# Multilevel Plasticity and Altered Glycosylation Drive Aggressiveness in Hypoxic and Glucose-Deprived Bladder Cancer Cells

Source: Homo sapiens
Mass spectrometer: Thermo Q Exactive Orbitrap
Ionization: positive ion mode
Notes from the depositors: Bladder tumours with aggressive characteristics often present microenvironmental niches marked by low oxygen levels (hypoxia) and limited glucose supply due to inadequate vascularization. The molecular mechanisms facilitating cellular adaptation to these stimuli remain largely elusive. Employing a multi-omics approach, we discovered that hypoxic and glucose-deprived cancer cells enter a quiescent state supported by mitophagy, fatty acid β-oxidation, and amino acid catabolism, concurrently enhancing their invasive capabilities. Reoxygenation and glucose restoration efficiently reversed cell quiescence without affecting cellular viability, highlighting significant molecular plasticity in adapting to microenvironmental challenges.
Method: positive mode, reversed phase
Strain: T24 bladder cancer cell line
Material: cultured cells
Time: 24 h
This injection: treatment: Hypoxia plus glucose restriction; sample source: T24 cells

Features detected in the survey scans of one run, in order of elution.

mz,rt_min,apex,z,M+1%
177.1023,12.97,4.5e4,-,-
149.9882,12.97,4.4e4,-,-
214.1259,12.97,4.0e4,-,-
701.5570,12.97,3.8e4,-,-
570.4777,12.99,2.6e5,-,-
582.4770,12.99,1.4e5,-,-
834.5937,12.99,9.2e4,-,-
465.4284,12.99,5.7e4,-,-
603.4583,12.99,5.6e4,-,-
632.5411,12.99,5.1e4,-,-
550.5536,12.99,5.0e4,-,-
171.1379,12.99,5.0e4,-,-
209.1536,12.99,4.7e4,-,-
172.1155,12.99,4.3e4,-,-
130.1541,12.99,4.3e4,-,-
174.1199,13.01,6.4e4,-,-
105.0703,13.01,4.8e4,-,-
285.1671,13.01,4.6e4,-,-
482.4051,13.01,4.2e4,-,-
114.0592,13.01,3.9e4,-,-
321.3148,13.03,1.1e5,-,-
528.5000,13.03,1.1e5,-,-
592.4599,13.03,5.3e4,-,-
133.1014,13.06,6.7e4,-,-
479.4259,13.06,6.4e4,-,-
174.1145,13.06,5.9e4,-,-
206.0997,13.06,5.2e4,-,-
143.1065,13.06,5.2e4,-,-
174.0665,13.06,4.5e4,-,-
479.4815,13.06,4.3e4,-,-
185.1145,13.08,6.0e4,-,-
512.4761,13.08,5.2e4,-,-
244.1906,13.08,4.9e4,-,-
114.0976,13.08,4.8e4,-,-
251.0466,13.08,4.2e4,-,-
518.5013,13.12,7.4e4,-,-
910.2342,13.12,6.0e4,-,-
130.1506,13.12,5.2e4,-,-
171.0991,13.12,4.8e4,-,-
538.5203,13.15,9.4e4,1,47
683.5777,13.15,8.5e4,-,-
520.5161,13.15,7.4e4,-,-
830.5666,13.15,5.4e4,-,-
773.5857,13.15,5.2e4,-,-
207.1590,13.15,4.2e4,-,-
137.1069,13.15,4.2e4,-,-
120.1022,13.17,2.5e5,-,-
594.4766,13.17,9.5e4,-,-
630.5259,13.17,5.7e4,-,-
489.4662,13.17,4.8e4,-,-
481.4599,13.17,4.7e4,-,-
150.0473,13.19,6.4e4,-,-
174.1406,13.19,5.7e4,-,-
121.0651,13.19,5.7e4,-,-
175.0813,13.19,5.6e4,-,-
562.4662,13.19,5.5e4,-,-
769.5904,13.19,4.8e4,-,-
115.0756,13.19,4.6e4,-,-
124.0760,13.19,4.3e4,-,-
166.0486,13.19,4.2e4,-,-
760.2188,13.21,1.3e5,-,-
164.1070,13.21,4.6e4,-,-
833.2382,13.24,7.9e4,-,-
129.1104,13.24,5.3e4,-,-
136.0393,13.26,1.6e5,-,-
611.5194,13.26,5.0e4,-,-
601.4996,13.26,4.5e4,-,-
832.2375,13.28,8.9e4,-,-
617.4722,13.28,5.0e4,-,-
455.4438,13.28,4.5e4,-,-
256.2632,13.30,7.4e4,-,-
136.0059,13.33,1.9e5,-,-
618.5252,13.33,5.9e4,-,-
81.0177,13.33,5.7e4,-,-
537.4123,13.33,5.2e4,-,-
550.4683,13.33,5.0e4,-,-
812.6115,13.33,4.9e4,-,-
86.0606,13.33,4.7e4,-,-
116.0709,13.35,7.5e4,-,-
157.0834,13.35,5.1e4,-,-
114.0847,13.35,4.7e4,-,-
538.1443,13.37,1.3e5,-,-
177.1022,13.37,5.2e4,-,-
151.0367,13.37,4.9e4,-,-
501.4663,13.37,4.7e4,-,-
479.4443,13.37,4.6e4,-,-
547.4723,13.39,5.1e4,-,-
164.1263,13.39,4.7e4,-,-
592.4599,13.39,4.2e4,-,-
580.5115,13.42,2.6e5,-,-
500.4243,13.42,4.1e4,-,-
457.4590,13.42,4.0e4,-,-
664.5272,13.44,7.0e4,-,-
520.4867,13.44,4.5e4,-,-
207.1591,13.44,4.3e4,-,-
273.1670,13.46,1.7e5,-,-
512.4758,13.46,5.7e4,-,-
89.0603,13.46,5.0e4,-,-
125.0599,13.46,4.3e4,-,-
190.1224,13.46,4.1e4,-,-
170.1539,13.48,5.6e4,-,-
137.1324,13.48,5.3e4,-,-
745.5551,13.51,6.0e4,-,-
572.5397,13.51,5.9e4,-,-
185.1144,13.51,5.1e4,-,-
130.1987,13.51,4.2e4,-,-
510.5029,13.53,5.2e4,-,-
583.4899,13.55,2.6e5,-,-
834.2371,13.55,6.7e4,-,-
154.1227,13.55,4.9e4,-,-
830.5670,13.55,4.4e4,-,-
174.1893,13.55,4.2e4,-,-
150.0862,13.55,4.1e4,-,-
744.5515,13.57,1.3e5,-,-
689.4965,13.57,9.5e4,-,-
591.4988,13.57,6.1e4,-,-
724.5253,13.57,5.8e4,-,-
628.5109,13.57,5.6e4,-,-
410.3778,13.57,4.7e4,-,-
465.4285,13.57,4.1e4,-,-
567.5150,13.57,3.9e4,-,-
790.5713,13.57,3.9e4,-,-
136.0038,13.60,2.0e5,-,-
171.1380,13.60,5.4e4,-,-
562.4675,13.60,5.2e4,-,-
692.5567,13.62,8.7e4,-,-
680.4797,13.62,3.7e4,-,-
314.1464,13.64,5.6e4,-,-
512.4761,13.66,6.2e4,-,-
514.4832,13.66,4.6e4,-,-
632.5410,13.66,4.0e4,-,-
522.5022,13.69,6.2e4,-,-
574.4672,13.69,4.5e4,-,-
538.5539,13.69,4.4e4,-,-
435.3815,13.69,4.4e4,-,-
136.0388,13.71,2.2e5,-,-
209.1537,13.71,4.7e4,-,-
783.5700,13.75,2.1e5,-,-
545.5315,13.75,8.7e4,-,-
526.5097,13.75,6.0e4,-,-
516.4848,13.75,5.6e4,-,-
174.0889,13.75,5.2e4,-,-
910.2342,13.75,5.1e4,-,-
599.5192,13.75,4.9e4,-,-
137.1325,13.75,4.2e4,-,-
766.5722,13.78,5.2e4,-,-
121.9663,13.78,4.9e4,-,-
115.0757,13.78,4.7e4,-,-
168.1382,13.78,4.2e4,-,-
792.5869,13.80,7.9e4,-,-
761.2189,13.80,7.8e4,-,-
110.0604,13.80,5.4e4,-,-
90.0919,13.80,5.0e4,-,-
189.1102,13.80,4.4e4,-,-
136.0651,13.82,2.8e5,-,-
687.1996,13.82,1.6e5,-,-
244.1906,13.84,5.7e4,-,-
154.1227,13.84,4.4e4,-,-
136.0052,13.87,1.9e5,-,-
204.1020,13.87,7.0e4,-,-
431.3518,13.87,5.6e4,-,-
469.4412,13.89,4.7e4,-,-
85.0767,13.91,7.2e4,-,-
593.5142,13.91,6.7e4,-,-
616.5107,13.93,6.8e4,-,-
574.5091,13.93,5.5e4,-,-
603.4580,13.93,5.1e4,-,-
130.1642,13.93,4.6e4,-,-
172.1155,13.93,4.2e4,-,-
130.1986,13.93,4.1e4,-,-
156.0515,13.96,9.2e4,-,-
549.4115,13.96,5.5e4,-,-
150.0860,13.96,4.2e4,-,-
134.0603,13.96,4.0e4,-,-
251.0467,13.98,5.6e4,-,-
486.4092,13.98,4.8e4,-,-
465.4283,13.98,4.2e4,-,-
572.4933,14.00,1.8e5,-,-
810.5972,14.00,1.7e5,-,-
521.5285,14.00,9.5e4,-,-
689.5574,14.00,7.3e4,-,-
748.5243,14.00,5.9e4,-,-
467.4441,14.00,5.5e4,-,-
270.2789,14.00,5.4e4,-,-
105.0703,14.00,5.0e4,-,-
470.3784,14.00,4.5e4,-,-
773.5855,14.02,3.9e4,-,-
151.1118,14.05,5.8e4,-,-
174.1892,14.05,3.7e4,-,-
785.5860,14.07,1.7e5,-,-
795.6062,14.07,5.5e4,-,-
178.1590,14.07,4.1e4,-,-
780.5502,14.09,1.1e5,-,-
174.0900,14.09,5.7e4,-,-
209.1537,14.09,4.8e4,-,-
157.0835,14.09,4.4e4,-,-
164.1071,14.09,4.4e4,-,-
168.1383,14.09,4.1e4,-,-
419.3153,14.11,1.2e5,-,-
766.5715,14.11,4.8e4,-,-
